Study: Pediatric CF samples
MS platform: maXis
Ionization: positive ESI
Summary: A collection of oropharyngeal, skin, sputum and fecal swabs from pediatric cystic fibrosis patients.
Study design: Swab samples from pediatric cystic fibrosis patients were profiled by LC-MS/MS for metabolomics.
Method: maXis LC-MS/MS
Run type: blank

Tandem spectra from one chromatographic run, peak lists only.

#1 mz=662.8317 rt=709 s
strong (>30%): 175.1290 447.2911 233.1733 117.0864 505.3356 621.4152 291.2148 389.2484 186.1226 310.2783 309.2774 563.3795 157.1196 311.2928 115.0720 273.1850
medium (5-30%): 448.2947 409.2697 438.2819 244.1690 215.1414 496.3257 467.3040 622.4219 445.2738 309.2240 390.2503 506.3393

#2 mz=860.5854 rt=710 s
strong (>30%): 792.5984 793.5897
medium (5-30%): 794.6066 857.6190 792.5030 563.4119 727.5543 467.3046 858.6060 792.7099 149.0901 814.5959 858.0611 293.2427 93.0651 224.1008 189.1225 389.2609 276.1597 696.5687 466.3843 145.1105 314.2596 804.6166 545.4019 727.4819 207.1755 362.2888

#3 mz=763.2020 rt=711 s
strong (>30%): 157.1185 175.1300 233.1722 117.0875 679.4562 737.4957 186.1219 409.2621 621.4171 761.5995 761.5629 447.3023 273.1855 505.3260 563.3713 291.2103 234.1730 456.3150
medium (5-30%): 244.1651 389.2532 115.0719 197.1105 267.1799 448.3013 331.2148 367.2611 496.3275 500.3722

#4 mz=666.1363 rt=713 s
strong (>30%): 663.5525 664.5590 233.1726 621.4175 447.2913 505.3367 117.0866 175.1300 186.1199 389.2485 563.3766 215.1409
medium (5-30%): 157.1196 244.1631 380.2443 273.1840 115.0714 409.2643 438.2872 313.1944 291.2173 564.3784 467.3062 371.2375 409.7653 622.4228 448.2958 365.1337

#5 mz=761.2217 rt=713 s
strong (>30%): 233.1712 175.1290 117.0854 157.1191 215.1426 447.2982 563.3788 679.4648 467.3115 244.1641 115.0709 389.2498 186.1198 291.2155
medium (5-30%): 273.1880 505.3431 738.4979 380.2411 759.5726 409.2664 409.7668 621.4195 737.5016 407.2910 197.1149 270.7025 496.3277 445.2357

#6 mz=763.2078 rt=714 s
strong (>30%): 117.0869 233.1737 447.2952 389.2490 761.5945 186.1233 175.1292 496.3309 157.1192 291.2162 496.8278 563.3757 737.4969 679.4648 244.1678 273.1856 761.5565
medium (5-30%): 505.3407 467.2978 215.1430 621.4225 309.2807 197.1106 158.1224 760.5910 759.5520 115.0699 738.5009

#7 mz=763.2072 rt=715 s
strong (>30%): 233.1701 175.1285 447.2964 505.3365 117.0856 291.2134 621.4216 737.5023 186.1205 761.6036 738.4974 389.2491 563.3729 438.2908 273.1884 157.1192 409.2667 679.4667 137.1033
medium (5-30%): 467.3062 244.1662 554.8687 380.2411 760.5960 313.1987 331.7230 554.3716 349.2534

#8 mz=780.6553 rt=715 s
strong (>30%): 255.2284
medium (5-30%): 256.2326 777.5883 283.2563 297.2787 778.6840 667.4511 151.1105 257.2321 231.1897 495.3488 155.1574 643.4679 152.1154 337.1035 367.2080 777.6592 127.1438 339.3264 380.2489 763.6479 291.1525 527.3176 778.6412 99.1123 394.2056
weak (<5%): 493.3496 262.1051

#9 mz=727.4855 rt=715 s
strong (>30%): 727.4876
medium (5-30%): 725.5785 725.5449 189.1552 723.5493 277.2168 417.2710 244.2129 343.2245 669.5096 135.0788 707.4957 277.2751 83.0509 471.3674 207.1391 389.2877 724.5674 245.1635 403.2884 472.4055 225.1433 277.1434 488.4060 492.4452 340.2937 590.5423 337.1045

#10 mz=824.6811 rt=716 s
strong (>30%): 255.2301 824.6756
medium (5-30%): 256.2332 822.6708 283.2628 821.6470 822.5623 133.0809 822.6202 137.1279 293.1672 159.1136 821.5953 431.3928 803.8822 189.0846 228.2551 565.4195 147.1132 186.1255 160.1182 315.2813 458.3382 551.3755
weak (<5%): 257.2444 337.0947 309.2551 645.4806

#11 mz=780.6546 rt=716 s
strong (>30%): 255.2295
medium (5-30%): 256.2336 780.6642 257.2332 117.0879 283.2570 133.0834 297.2802 284.2773 360.1776 778.6742 177.1106 499.3417 226.9519 615.7906 712.2038 311.1824 355.0640 561.2889 135.1153 349.2356 489.8180 554.4238 221.1448 298.2775 356.0822 577.5364 172.0923

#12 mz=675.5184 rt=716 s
strong (>30%): 365.1347 283.2607 337.1016
medium (5-30%): 675.5154 563.3881 673.5079 284.2636 672.5540
weak (<5%): 307.2585 226.9455 333.1689 366.1378 133.0991 264.1390 365.2501 359.2333 99.0322 448.3202 109.0971 207.1361 131.0879 433.2475 156.1729 393.2748 148.1155 361.1877 423.3455 608.4650

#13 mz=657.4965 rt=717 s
strong (>30%): 309.2763
medium (5-30%): 310.2822 175.1290 311.2891 655.5257 117.0845 157.1188 233.1714
weak (<5%): 621.4175 459.3623 99.0730 654.5464 195.1222 654.4919 186.1179 108.0815 271.2638 135.1138 291.2166 447.2951 215.1461 389.2472 234.1753 261.1877 292.2135 204.1569 561.3593 281.2542

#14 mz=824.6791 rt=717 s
strong (>30%): 255.2306
medium (5-30%): 824.6697 283.2536 821.6385 465.4003 822.6776 256.2372 203.1424 259.1667 284.2629 265.1952 129.1063 371.7415 253.1911 613.4156
weak (<5%): 297.2783 312.0408 495.3507 293.2436 737.5077 679.4812 762.5987 243.1162 111.1126 763.6187 207.1363 165.0790 313.1950

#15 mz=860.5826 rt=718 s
strong (>30%): 792.5905 793.6021
medium (5-30%): 794.5992 858.6652 814.5735 857.7128 179.1449 505.4063 217.1157 315.2278 312.2029 662.6246 131.0646 791.5956 521.3918 233.0784 261.2238 790.5709
weak (<5%): 145.1012 111.0354 431.2444 549.4337 727.4843 849.1100 109.0999 207.1039 103.0721 858.6043

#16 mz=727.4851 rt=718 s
strong (>30%): 727.4786 725.5776
medium (5-30%): 201.0872 724.5824 385.2365 338.1066 484.3875 337.1025 283.2626 388.2635 471.3727 590.5304 707.4951 117.0851 406.2892 329.1456 237.1142 275.1639 441.2860 725.4659 393.1373 403.2362 581.3080 603.4050 679.5251 708.6394 380.3376 250.1367

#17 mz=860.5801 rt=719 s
strong (>30%): 792.5956 793.5945
medium (5-30%): 794.6030 857.6458 213.1586
weak (<5%): 747.5779 795.6141 541.4119 856.7076 231.1663 342.2277 305.2388 307.2646 681.6213 333.1996 583.3882 126.0977 525.8643 119.0818 149.0901 545.4368 385.3938 393.3011 501.2882 501.4005 792.9661 397.3749 858.6873

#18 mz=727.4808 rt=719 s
strong (>30%): 727.4805
medium (5-30%): 413.3040 725.5648 413.2639 706.5059 725.5269 125.0914 247.1297 724.5615 439.3099 707.4955 123.0752 385.2328 124.0841 397.2419 255.2346 261.1364 207.1325 279.2003 226.9493 337.1009 401.2344 359.2213 471.3849 199.1468 187.1377 95.0809 139.0329

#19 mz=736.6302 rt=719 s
strong (>30%): 255.2283 283.2596
medium (5-30%): 453.3023 297.2793 133.0846 256.2366 298.2753 733.5343 602.5190 257.2354 229.1419 433.2316 733.5798 389.2476 284.2701 194.2039 521.3873 279.1262 451.2738 454.3084 479.3059 493.3723 226.9472 127.0684
weak (<5%): 217.1568 264.2392 391.2587 137.1301

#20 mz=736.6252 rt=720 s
strong (>30%): 255.2286 283.2596
medium (5-30%): 256.2307 736.6295 734.5869 411.3577 453.2939 284.2643 298.2794 157.0978 397.2656 734.6367 309.2772 409.2713 452.2756 733.5850 141.1586 199.1468 111.0790 397.3779 129.0689 539.4051 453.5238 455.3166 121.0988 235.1765 245.1451 271.2346

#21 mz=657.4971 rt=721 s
strong (>30%): 309.2762
medium (5-30%): 310.2795 175.1292 233.1689 447.2940 459.3700 117.0857
weak (<5%): 655.5125 311.2890 563.3802 641.5663 377.3274 331.2013 115.0699 389.2509 345.1940 654.5183 235.1548 195.1362 244.1600 335.9217 216.9197 302.2031 101.0897 505.3344 642.5634 183.2116 185.1102

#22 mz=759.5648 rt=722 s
strong (>30%): 233.1730 117.0857 175.1294 157.1187 759.5682 445.2283 505.3383 447.2955 273.1794 291.2088 115.0706 563.3719 186.1226 349.2547 737.5005 525.8513
medium (5-30%): 302.2093 757.5600 244.1597 674.4926 621.4225 389.2445 679.4575 380.2410 367.2641 197.1106 137.0999 351.2192

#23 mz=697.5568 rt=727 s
strong (>30%): 697.5583 695.5751
medium (5-30%): 383.2232 631.4703 385.2334 695.5168 413.2593 283.2623 256.2220 439.3228 632.5591 694.5645 311.2939 255.2328 147.1156 337.0936 281.1475
weak (<5%): 111.0774 226.9504 413.3070 415.2786 233.0741 443.2924 97.0982 416.3104 575.4080 361.2278 211.1374

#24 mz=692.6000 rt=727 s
strong (>30%): 255.2310 256.2326
medium (5-30%): 283.2602 689.5452 667.4681 631.4852 251.1515 309.2765 297.2765 378.2200 679.4362 690.5542 129.0616 526.6790 503.3080 149.0504 337.0916 109.0670 203.1768 329.2543 133.0843 395.2906 667.7836 325.2502 217.1528 195.0979
weak (<5%): 395.2560 117.0791

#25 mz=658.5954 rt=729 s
strong (>30%): 309.2762
medium (5-30%): 310.2781 311.2905 656.5294 655.5414
weak (<5%): 117.0862 215.1388 233.1780 331.2111 505.3400 312.2940 343.2161 241.2138 506.3359 187.1420 329.2166 371.2410 216.1100 159.1142 186.1158 280.2715 131.0813 337.1107 310.3597 345.2307 119.0826 166.0907 405.2844

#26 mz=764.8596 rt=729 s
strong (>30%): 157.1171 447.2961 737.4957 764.8585 175.1289 505.3325 438.2825 563.3752 186.1233 679.4551 409.2678 621.4131 273.1812 215.1547 233.1670 389.2550 762.6099 738.5042 197.1136 438.7855 545.3605 409.7608 351.2207 390.2517 371.2404 525.3603
medium (5-30%): 99.0790 680.4640

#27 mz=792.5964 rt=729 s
strong (>30%): 792.5989
medium (5-30%): 790.5867 311.2934 789.5718 131.0845 789.6402 195.1019 296.9908 255.2285 511.3399 216.1037 309.2521 105.0666 295.1982 151.0690 503.1341 488.3347 231.1316 242.1962 653.5116 177.0831 788.5818 788.6615 158.9567 477.3264 115.0305 479.3560 317.2096

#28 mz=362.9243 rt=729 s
strong (>30%): 163.0717 105.0271
medium (5-30%): 243.0975 90.9706 106.0344 158.9639 361.1664 164.0743 229.0761 244.1040 107.0835 226.9553 91.0479 77.0321

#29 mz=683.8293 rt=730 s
strong (>30%): 365.1332 366.1372 447.2926 233.1697 117.0865 175.1308 681.5652 337.1036 505.3282 338.1065 679.4623
medium (5-30%): 622.4128 291.2175 367.1297 563.3843 380.2545 157.1171 680.4623 389.2437 186.1186 349.2550 621.4103 506.3334 115.0722 247.8281 446.2768 496.3378 371.2473

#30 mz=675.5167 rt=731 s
strong (>30%): 365.1335 337.1044
medium (5-30%): 675.5187 388.2545 283.2630 673.5452 387.2560 563.3906 366.1333
weak (<5%): 672.5524 673.4846 255.2267 133.0893 233.1780 338.1060 175.1323 607.4799 496.3309 673.1189 396.2701 447.2895 95.0839 621.4202 533.3317 183.1268 316.2042 309.2184 247.2047

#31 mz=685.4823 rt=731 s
strong (>30%): 679.4564 505.3367 233.1717 175.1287 621.4124 115.0725 389.2509 157.1174 563.3761 117.0879 447.2903 438.2918 273.1887 683.5514 680.4700 235.1604 445.2743 409.2679 215.1442 429.2835 685.4799 525.3489 503.3189
medium (5-30%): 186.1245 380.2437 255.1543 387.2380 390.2529

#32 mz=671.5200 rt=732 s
strong (>30%): 387.2467 671.5187 668.1232 388.2524 667.7949 668.4492
medium (5-30%): 281.1334 669.5417 649.4150 263.1264 357.2376 669.5779 282.2740 365.1296 668.5960 329.2056 118.0909 279.1811 447.2755 601.4412 384.8952 668.7860 604.5227 591.3747 167.0980 417.2415 495.3088 115.0690

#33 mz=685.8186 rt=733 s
strong (>30%): 175.1285 447.2935 389.2502 505.3286 117.0863 621.4211 233.1751 679.4575 291.2124 115.0721 564.3846 186.1180 683.5305 467.3086 438.2903 496.3247 563.3716 273.1833 619.4158 445.2763 157.1202 215.1392 682.5530 302.7064
medium (5-30%): 331.2250 418.3017 244.1664 603.4055

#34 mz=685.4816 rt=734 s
strong (>30%): 447.2915 233.1740 679.4542 505.3318 389.2513 621.4190 563.3749 175.1302 215.1419 117.0872 157.1181 186.1207 619.3961 291.2171 683.5226 244.1621 467.3057 273.1848 680.4619
medium (5-30%): 503.3178 115.0726 622.4156 409.2657 506.3361 445.2757 429.2749 331.2118 448.2924

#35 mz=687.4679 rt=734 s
strong (>30%): 505.3356 563.3710 438.2843 679.4586 380.2428 467.3038 621.4143 447.2856 448.2911 215.1420 175.1285 389.2506 247.8200 117.0870 506.3361 233.1714 496.3229 244.1596 685.5175 273.1889 157.0986 438.7850 564.3833
medium (5-30%): 554.3645 157.1151 583.3893 684.5432 115.0722

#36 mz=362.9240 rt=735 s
strong (>30%): 163.0714 105.0291
medium (5-30%): 164.0770 165.0755 243.0967 106.0339 226.9501 305.1798 226.9784 244.1080 90.9708
weak (<5%): 158.9615

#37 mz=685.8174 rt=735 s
strong (>30%): 175.1299 447.2896 679.4591 505.3335 621.4146 389.2519 186.1200 563.3764 117.0870 233.1722
medium (5-30%): 115.0726 409.2597 438.7873 467.3072 273.1859 99.0763 331.2102 564.3813 496.8285 680.4637 215.1436 622.4167 291.2147 445.2729 302.2064 351.2208 525.3479 448.2964

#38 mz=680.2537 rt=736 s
strong (>30%): 365.1335 337.1034
medium (5-30%): 366.1372 338.1070 447.2941
weak (<5%): 505.3370 175.1266 117.0876 621.4118 563.3762 365.0820 367.1402 233.1726 115.0724 448.2966 389.2525 215.1579 677.4412 677.5818 99.0756 291.2086 554.3760 337.0348 467.3043 369.2325 243.0921 339.1104 661.4363

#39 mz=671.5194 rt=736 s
strong (>30%): 387.2508 671.5196
medium (5-30%): 388.2507 669.5099 632.4559 365.1384 298.2688 366.1560 281.1356 345.2307 310.2910 247.1297 123.0384 175.1315 301.0177 125.0568 438.2945 133.0934 280.2641 281.2732 447.2954 275.1270 307.2137 147.1123 635.6268 430.2504 149.0675 359.2203

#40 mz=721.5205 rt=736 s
strong (>30%): 721.5267 609.3967
medium (5-30%): 579.3681 705.4993 281.2443 337.1077 465.3344 706.5053 467.3415 474.6507 338.1122 719.5497 477.9857 310.2849 283.2587 107.0796 610.3987 235.1649 256.1346 580.3775 621.4196 707.5201 335.1746 679.4621 583.9086 680.9438 395.3011 426.3160

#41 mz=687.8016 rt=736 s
strong (>30%): 438.2895 447.2907 505.3333 563.3787 233.1732 467.3053 679.4587 215.1403 409.2637 621.4215 467.8108 331.2057 186.1200 351.2247 291.2178 389.2527 687.7953 564.3764 283.2665 117.0860 247.8273 496.3253 273.1827 115.0704 525.8622 622.4162 175.1297 686.1219

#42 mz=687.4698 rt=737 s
strong (>30%): 687.4715 505.3332 389.2516 621.4165 679.4634 117.0866 563.3724 447.2901
medium (5-30%): 175.1315 380.2459 467.3039 273.1849 233.1730 351.2212 186.1219 438.2911 496.3311 409.2577 680.4715 525.3515 554.3672 438.7798 684.5477 244.1608 564.3820 409.7695 206.1370 380.7426

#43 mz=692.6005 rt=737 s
strong (>30%): 255.2289
medium (5-30%): 283.2588 297.2766 256.2337 284.2614 692.5995 145.0968 690.5486
weak (<5%): 151.0903 239.2575 81.0683 175.1476 239.1727 216.9279 416.2499 689.5750 107.9608 627.4401 341.1733 121.0984 383.2156 231.1355 236.9830 688.5630 89.0541 549.4896 139.1092 226.9458

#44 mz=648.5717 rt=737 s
strong (>30%): 337.1021
medium (5-30%): 255.2303 338.1055 283.2591
weak (<5%): 256.2354 297.2782 283.2878 133.0982 149.1281 284.2864 264.2658 264.2272 337.2115

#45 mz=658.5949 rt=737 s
strong (>30%): 309.2753 311.2892
medium (5-30%): 655.5259 310.2795 343.2354 656.5167 345.1961 215.1008 149.1308 345.2314 655.4478 283.2640 373.2294 117.0862 614.4736 655.5930 321.1689 345.1311 317.1681 303.1920 346.2298 337.1018
weak (<5%): 108.0842 178.0493 195.1286 137.0914 227.1254 347.2215

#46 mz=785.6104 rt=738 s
strong (>30%): 785.6063 783.5723 445.2287
medium (5-30%): 783.6551 527.3314 781.6344 255.2306 226.9428 297.1027 175.1562 184.0774 447.3475 217.0748 471.2935 783.4472 473.3022 764.1909 104.0055 113.0933 501.2831 117.0861 309.2492 351.7180 574.3969 267.1428 291.1448 446.2660 600.4948

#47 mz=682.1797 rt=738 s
strong (>30%): 365.1339 337.1026
medium (5-30%): 366.1364 175.1293 117.0868 505.3333 679.4575 157.1193 233.1718 447.2919 338.1074 389.2507 563.3770 621.4163 115.0711 291.2146 186.1195 99.0755 409.2656 680.4603 367.1413
weak (<5%): 273.1808 137.1029 215.1428 244.1617 349.2551 206.1368 331.2068

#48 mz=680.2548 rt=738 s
strong (>30%): 365.1340 337.1029
medium (5-30%): 366.1379 338.1071
weak (<5%): 621.4201 175.1316 389.2513 505.3318 563.3701 447.2918 117.0868 115.0692 367.1347 233.1686 564.3801 331.2095 619.3991 506.3368 157.1187 438.2839 339.1116 99.0751 503.3179 291.2092 226.9479 390.2481 561.3560 387.2297

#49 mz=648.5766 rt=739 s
strong (>30%): 337.1024
medium (5-30%): 255.2304 338.1070
weak (<5%): 393.2718 256.2303 111.0763 211.2036 283.2524 205.1591 201.2187 99.1093

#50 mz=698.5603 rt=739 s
strong (>30%): 698.5604 695.5714
medium (5-30%): 696.5863 411.2572 385.2307 253.0663 695.5146 361.2336 226.9484 383.2058 283.2581 163.0693 337.1093 290.1712 256.2296 387.2369 309.1321 639.5328 282.2898 377.2209 189.1629 357.2435 384.2277 307.9870
weak (<5%): 239.1224 235.0573 201.2132 632.4586

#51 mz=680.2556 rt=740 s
strong (>30%): 365.1350 337.1022
medium (5-30%): 366.1394 447.2924 338.1046 505.3330 563.3708 621.4241 117.0884 233.1736 175.1298 157.1201
weak (<5%): 389.2509 367.1393 243.0964 115.0696 313.1918 176.1358 369.2364 371.2425 506.3349 677.4572 291.2144 564.3845 448.2950 226.9530 677.5647 331.2119
